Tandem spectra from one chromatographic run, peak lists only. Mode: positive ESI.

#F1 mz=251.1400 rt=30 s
55.0547=4
70.0654=5
75.0190=4
84.0809=6
87.0444=6
100.0755=6
101.0595=6
110.0715=7
148.1126=15
151.0864=10
152.0707=5
162.0555=5
192.1012=7
233.0927=5
251.1392=100

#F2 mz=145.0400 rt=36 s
84.9598=9
97.0075=9
121.9662=26
122.0192=100
140.0296=6

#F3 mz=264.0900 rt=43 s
87.0439=14
127.0877=6
127.1343=6
160.0756=26
163.0858=12
182.1289=100
204.0661=11
222.0764=29
224.1780=6
246.0767=25
247.0795=7

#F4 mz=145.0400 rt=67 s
84.9598=14
97.0075=7
121.9661=10
122.0192=100

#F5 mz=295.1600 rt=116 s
50.9778=5
136.0756=100
195.1136=16
198.0595=7
295.1642=93

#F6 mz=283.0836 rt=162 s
91.9113=7
144.0900=6
171.0149=6
180.0554=6
239.0954=100
257.1046=61
283.0840=36

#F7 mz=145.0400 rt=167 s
84.9598=9
97.0075=11
117.0699=10
121.9661=10
122.0191=100
130.0771=4

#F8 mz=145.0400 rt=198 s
84.9596=9
97.0078=9
117.0699=5
121.9660=10
122.0192=100

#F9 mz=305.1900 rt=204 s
124.0757=5
138.0911=12
166.0861=24
180.1017=100
245.1650=17

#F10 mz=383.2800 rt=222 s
56.8960=5
185.1988=5
291.0741=8
301.1540=100
383.2770=73

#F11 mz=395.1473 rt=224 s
72.9129=20
91.9122=20
259.2039=32
395.1508=100

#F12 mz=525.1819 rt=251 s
77.9423=4
339.0528=5
409.2053=20
427.2151=78
445.2246=100
525.1825=19

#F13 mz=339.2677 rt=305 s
56.9656=4
81.0699=4
93.0698=8
105.0700=5
107.0857=18
109.1012=11
119.0853=7
121.1008=7
123.1164=7
124.9952=4
135.1169=7
159.1171=5
161.1329=8
173.1329=5
199.1473=6
305.1488=6
316.6577=8
317.1605=6
321.2567=35
339.2704=100

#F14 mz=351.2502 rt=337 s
53.0633=2
71.0009=2
91.9132=3
163.0403=3
186.8204=2
213.0793=5
218.2586=3
229.0746=13
247.0859=4
351.2505=100

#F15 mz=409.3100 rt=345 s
81.0701=33
93.0699=20
95.0856=54
105.0698=26
107.0854=43
109.1011=39
111.0802=32
119.0853=37
121.1011=61
133.1012=47
135.1167=38
145.1010=17
147.1168=50
149.1324=61
159.1167=23
161.1324=37
163.1482=25
171.1166=17
173.1328=35
175.1483=35
177.1639=26
187.1482=27
189.1635=55
201.1637=23
203.1790=30
213.1642=16
391.2971=34
409.3073=100

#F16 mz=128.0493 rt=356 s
51.0233=5
55.9349=43
59.9304=6
85.0067=6
88.9685=10
91.9113=6
101.0869=5
128.0495=100

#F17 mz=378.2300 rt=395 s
60.0746=5
136.1105=6
163.1472=7
243.0909=25
261.1006=7
276.2878=6
319.1945=34
337.2055=100
338.2059=12
355.2167=58

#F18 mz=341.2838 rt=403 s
57.0705=7
81.0702=13
93.0697=9
95.0855=34
107.0841=6
109.1010=10
121.1010=8
122.9904=6
133.1011=10
135.1166=29
145.1007=7
147.1155=8
149.1323=15
158.8219=6
159.1162=14
161.1325=9
163.0724=6
173.1315=8
187.1481=12
189.1647=8
203.1797=7
213.1635=15
214.1668=8
227.1786=8
271.7823=7
323.2730=98
341.2808=100

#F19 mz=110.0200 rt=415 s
67.0545=13
72.9374=12
77.9990=6
87.0040=100
90.9476=5
96.0091=12

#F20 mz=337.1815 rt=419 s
85.0729=6
90.9478=8
125.0340=6
333.1500=10
335.1664=81
337.1831=100

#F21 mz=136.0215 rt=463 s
51.9801=2
57.9999=3
62.9822=3
64.9161=2
79.0543=4
85.1019=3
93.0702=3
94.8997=3
107.0852=3
109.0757=3
132.9895=3
136.0215=100

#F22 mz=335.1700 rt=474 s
72.9374=14
74.8869=3
236.2150=3
283.1152=3
331.1334=6
333.1499=29
335.1665=100

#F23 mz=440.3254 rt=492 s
136.9510=2
158.0339=18
224.0345=2
226.8341=3
271.7869=3
305.2804=10
440.3259=100

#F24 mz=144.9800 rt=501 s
62.9294=19
103.9555=14
121.9661=100

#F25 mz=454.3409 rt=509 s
51.0791=2
59.9767=2
69.0834=2
172.0497=20
174.0640=2
305.2801=12
356.1446=2
454.3414=100

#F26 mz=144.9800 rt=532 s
62.9294=18
103.9555=15
121.9661=100

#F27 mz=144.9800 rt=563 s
62.9294=18
103.9555=14
121.9661=100

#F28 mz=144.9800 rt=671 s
62.9295=21
103.9553=12
121.9660=100

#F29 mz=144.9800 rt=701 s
62.9294=19
103.9554=14
121.9661=100

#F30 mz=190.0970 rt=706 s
99.1189=2
107.0602=22
108.0555=4
121.0755=2
147.0924=2
148.0866=28
149.0708=4
149.0817=6
154.0638=2
164.0199=2
172.0865=16
173.0823=9
190.0956=100

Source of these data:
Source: Mus musculus
Mass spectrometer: Q Exactive
Study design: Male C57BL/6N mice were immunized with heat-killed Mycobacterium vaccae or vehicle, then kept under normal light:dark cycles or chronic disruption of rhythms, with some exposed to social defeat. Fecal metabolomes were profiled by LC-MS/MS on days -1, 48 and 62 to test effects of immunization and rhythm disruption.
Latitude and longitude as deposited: 40.10 N, 107.25 W
Treatment: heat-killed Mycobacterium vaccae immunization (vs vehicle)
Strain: C57BL/6N
Method: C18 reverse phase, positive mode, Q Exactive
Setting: normal light:dark cycle
Social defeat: SHC
Material: feces
Time: day -1
Dataset: ONR Primary - Stool
